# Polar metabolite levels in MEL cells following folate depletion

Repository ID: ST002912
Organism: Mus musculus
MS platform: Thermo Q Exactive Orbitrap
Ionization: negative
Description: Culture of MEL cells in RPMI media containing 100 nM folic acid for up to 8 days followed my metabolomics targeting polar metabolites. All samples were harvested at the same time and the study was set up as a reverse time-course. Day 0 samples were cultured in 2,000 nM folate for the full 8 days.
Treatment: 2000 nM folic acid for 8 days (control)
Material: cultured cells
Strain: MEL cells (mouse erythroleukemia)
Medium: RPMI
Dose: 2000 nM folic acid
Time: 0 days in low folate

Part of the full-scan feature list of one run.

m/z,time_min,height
111.009,11.20,9.6e5
282.021,11.24,1.5e6
89.025,11.24,1.3e6
135.030,11.27,3.0e7
207.015,11.27,1.1e7
423.024,11.27,4.1e6
289.116,11.27,1.3e6
391.034,11.27,1.3e6
422.028,11.27,1.0e6
742.074,11.27,7.7e5
173.010,11.31,2.2e6
189.052,11.31,1.4e6
319.045,11.31,7.8e5
393.009,11.35,7.1e5
365.038,11.35,6.4e5
84.009,11.35,6.2e5
259.023,11.43,9.8e6
425.082,11.43,1.5e6
362.998,11.43,6.6e5
429.090,11.43,6.1e5
184.986,11.47,4.7e6
154.976,11.47,2.2e6
100.986,11.51,9.8e5
205.036,11.55,1.1e6
468.068,11.55,5.7e5
367.053,11.66,1.7e6
94.981,11.74,5.8e6
465.984,11.74,2.2e6
166.976,11.90,2.3e6
168.982,11.90,8.0e5
611.149,11.94,5.3e6
305.070,11.94,2.7e6
165.041,11.94,1.0e6
614.153,11.94,8.8e5
88.988,11.97,2.0e6
313.005,11.97,1.3e6
588.078,11.97,7.8e5
288.950,12.05,9.7e5
210.973,12.05,9.6e5
265.021,12.05,9.3e5
275.018,12.05,5.9e5
520.909,12.09,6.8e5
323.030,12.09,6.5e5
504.930,12.11,1.5e6
482.963,12.13,2.1e7
402.997,12.13,2.9e6
251.962,12.13,1.7e6
205.000,12.13,7.5e5
247.058,12.13,6.8e5
94.981,12.17,5.7e6
90.972,12.17,1.1e6
272.993,12.17,1.1e6
442.019,12.17,9.4e5
100.986,12.17,7.8e5
415.957,12.17,7.0e5
78.959,12.17,6.6e5
338.990,12.21,2.2e7
168.991,12.21,2.3e6
360.972,12.21,7.2e5
259.023,12.21,6.7e5
96.960,12.25,5.3e6
194.928,12.25,4.8e6
288.988,12.25,1.2e6
436.958,12.25,5.8e5
173.010,12.28,6.5e6
111.009,12.28,3.9e6
191.020,12.32,8.9e7
294.994,12.36,3.6e6
293.998,12.36,8.8e5
481.979,12.40,7.6e6
369.001,12.40,1.4e6
251.470,12.40,1.2e6
402.013,12.40,1.1e6
372.972,12.44,1.2e6
604.072,12.48,7.3e5
100.986,12.56,8.8e5
128.036,12.60,6.8e5
173.010,12.83,5.3e6
129.020,12.83,3.7e6
100.986,12.91,7.9e5
197.987,12.95,6.1e5
304.062,12.99,1.1e6
89.025,13.03,8.4e5
543.951,13.05,7.9e5
128.036,13.05,6.0e5
521.985,13.08,6.7e6
442.019,13.08,9.0e5
271.473,13.08,6.3e5
89.025,13.10,9.4e5
90.972,13.10,8.3e5
579.030,13.12,6.5e5
94.981,13.17,4.6e6
84.009,13.17,6.1e5
453.068,13.25,9.6e5
226.030,13.25,7.1e5
84.009,13.30,6.8e5
349.043,13.32,8.1e5
189.005,13.47,1.8e6
94.981,13.70,4.4e6
84.009,14.07,7.3e5
128.036,14.19,5.6e5
84.009,14.27,6.5e5
173.105,14.34,1.7e7
131.083,14.34,1.6e6
195.087,14.34,8.5e5
369.200,14.34,6.3e5
94.981,14.37,4.7e6
183.113,14.37,1.3e6
100.986,14.37,7.6e5
147.030,14.37,5.8e5
100.986,14.46,7.5e5
100.986,14.86,7.0e5
194.907,14.91,7.4e5
84.009,14.98,5.6e5
94.981,15.01,3.9e6
94.981,15.56,3.5e6
94.981,15.71,3.4e6
89.025,15.91,7.2e5
94.981,16.01,3.5e6
94.981,16.49,3.4e6
94.981,16.97,3.2e6
89.025,17.12,7.1e5
84.009,17.22,6.5e5
94.981,17.25,3.1e6
94.981,17.55,3.0e6
94.981,17.60,3.1e6
94.993,17.80,6.9e5
94.981,17.85,2.9e6
100.986,17.87,6.8e5
89.025,17.95,7.6e5
94.993,18.08,7.5e5
94.981,18.20,2.8e6
94.981,18.25,2.9e6
94.993,18.38,7.6e5
100.986,18.58,2.2e6
94.981,18.80,3.4e6
100.986,18.90,4.1e7
94.981,18.97,3.3e6
100.986,19.02,4.8e7
145.984,19.02,1.9e6
825.233,19.02,1.0e6
166.958,19.04,2.2e7
184.968,19.04,8.8e6
453.851,19.04,2.5e6
96.989,19.04,1.3e6
80.012,19.04,1.0e6
792.247,19.04,1.0e6
648.122,19.04,7.0e5
82.975,19.04,6.9e5
246.943,19.04,6.8e5
789.745,19.04,6.2e5
188.940,19.06,1.1e8
268.925,19.06,1.9e7
771.750,19.06,5.7e6
314.901,19.06,3.9e6
897.711,19.06,3.1e6
484.852,19.06,2.7e6
229.936,19.06,2.4e6
683.445,19.06,2.2e6
348.889,19.06,2.1e6
767.420,19.06,2.0e6
310.936,19.06,1.9e6
613.302,19.06,1.7e6
873.385,19.06,1.7e6
441.865,19.06,1.5e6
719.769,19.06,1.1e6
164.979,19.06,1.1e6
237.933,19.06,1.0e6
686.783,19.06,8.3e5
580.815,19.06,7.2e5
825.066,19.06,7.2e5
228.944,19.06,7.0e5
873.719,19.06,6.0e5
122.968,19.09,8.5e7
171.961,19.09,2.4e6
754.089,19.09,2.2e6
277.925,19.09,2.1e6
416.901,19.09,1.7e6
895.375,19.09,1.6e6
983.679,19.09,1.6e6
343.898,19.09,1.0e6
860.388,19.09,8.3e5
182.989,19.09,6.3e5
895.708,19.09,5.8e5
546.826,19.11,1.2e7
930.696,19.11,8.8e6
312.915,19.11,6.2e6
791.746,19.11,5.2e6
844.729,19.11,3.5e6
652.793,19.11,1.9e6
376.908,19.11,1.7e6
758.760,19.11,1.4e6
944.029,19.11,8.9e5
878.217,19.11,8.7e5
845.231,19.11,8.3e5
803.076,19.11,6.7e5
683.780,19.11,6.4e5
898.212,19.11,6.2e5
931.197,19.11,6.1e5
91.640,19.11,5.6e5
480.854,19.11,5.6e5
400.869,19.13,9.2e7
334.897,19.13,7.0e7
294.904,19.13,6.6e7
100.986,19.13,5.5e7
347.887,19.13,4.0e7
367.883,19.13,3.8e7
162.961,19.13,3.4e7
440.862,19.13,3.1e7
612.801,19.13,2.6e7
506.834,19.13,2.0e7
824.731,19.13,1.7e7
718.766,19.13,1.4e7
140.979,19.13,1.4e7
665.782,19.13,1.0e7
685.780,19.13,9.1e6
559.817,19.13,8.7e6
632.797,19.13,7.5e6
738.762,19.13,6.9e6
368.385,19.13,4.0e6
401.371,19.13,3.8e6
877.715,19.13,3.1e6
802.742,19.13,2.4e6
272.922,19.13,2.3e6
860.054,19.13,2.2e6
908.711,19.13,2.1e6
732.097,19.13,1.9e6
696.775,19.13,1.7e6
950.694,19.13,1.6e6
580.315,19.13,1.4e6
295.406,19.13,1.4e6
739.264,19.13,1.3e6
719.268,19.13,1.3e6
482.872,19.13,1.1e6
970.690,19.13,1.1e6
772.251,19.13,9.9e5
864.725,19.13,9.8e5
335.399,19.13,7.1e5
719.100,19.13,7.0e5
984.181,19.13,6.9e5
838.399,19.13,5.8e5
269.928,19.13,5.7e5
754.424,19.13,5.7e5
228.932,19.16,1.0e8
206.950,19.16,1.5e7
144.976,19.16,1.1e7
579.813,19.16,8.0e6
348.389,19.16,3.5e6
270.943,19.16,2.7e6
789.410,19.16,2.5e6
838.064,19.16,2.1e6
666.284,19.16,1.7e6
230.937,19.16,1.6e6
686.282,19.16,1.6e6
633.298,19.16,1.4e6
560.319,19.16,1.4e6
190.944,19.16,1.4e6
442.866,19.16,9.3e5
100.002,19.16,7.8e5
966.019,19.16,7.6e5
408.885,19.16,7.5e5
767.754,19.16,7.0e5
188.931,19.16,7.0e5
122.963,19.16,6.3e5
732.431,19.16,6.3e5
204.971,19.18,3.0e6
979.349,19.18,6.8e5
165.974,19.18,6.0e5
825.734,19.20,1.7e6
388.889,19.20,5.6e5
526.830,19.23,2.4e6
389.878,19.23,8.4e5
336.902,19.25,1.2e6
94.981,19.46,3.3e6
100.986,19.51,3.2e7
375.870,19.51,1.0e6
355.874,19.54,1.1e6
408.856,19.54,1.0e6
416.843,19.56,2.9e6
456.836,19.56,1.3e6
522.808,19.56,8.3e5
628.775,19.56,6.8e5
310.879,19.58,4.3e6
350.871,19.58,3.3e6
244.906,19.61,7.2e6
472.810,19.61,6.3e5
204.914,19.63,1.3e7
432.817,19.63,1.4e6
178.935,19.63,6.0e5
366.846,19.66,1.5e6
72.970,19.68,3.9e6
326.853,19.68,2.7e6
448.791,19.68,9.2e5
260.880,19.70,4.8e6
182.932,19.70,4.2e6
382.820,19.70,1.2e6
156.953,19.70,1.2e6
138.942,19.73,1.2e7
342.827,19.73,2.7e6
200.943,19.73,1.1e6
464.765,19.73,7.6e5
94.993,19.73,6.2e5
220.888,19.75,1.4e7
398.794,19.75,1.3e6
480.739,19.75,9.0e5
139.976,19.75,7.7e5
320.845,19.78,1.5e6
276.854,19.83,5.1e6
420.801,19.83,6.3e5
358.801,19.85,3.2e6
156.914,19.85,1.9e6
414.767,19.85,1.3e6
162.948,19.87,1.2e6
216.916,19.87,1.1e6
139.976,19.87,1.0e6
496.713,19.87,9.5e5
74.968,19.87,5.9e5
72.970,19.90,7.4e6
260.906,19.90,1.3e6
95.986,19.90,9.1e5
116.960,19.92,3.9e7
236.862,19.92,2.3e7
160.950,19.92,1.6e7
154.916,19.92,1.3e7
198.906,19.92,1.0e7
292.829,19.92,5.0e6
336.819,19.92,4.8e6
374.775,19.92,2.8e6
298.863,19.92,1.2e6
436.775,19.95,1.7e6
430.741,19.95,1.0e6
512.687,19.95,7.9e5
474.732,19.97,6.6e5
118.958,19.99,3.1e6
72.970,20.07,5.9e6
72.970,20.12,5.4e6
175.025,20.21,1.4e6
94.981,20.24,2.8e6
100.986,20.36,1.9e6
94.981,20.61,2.6e6
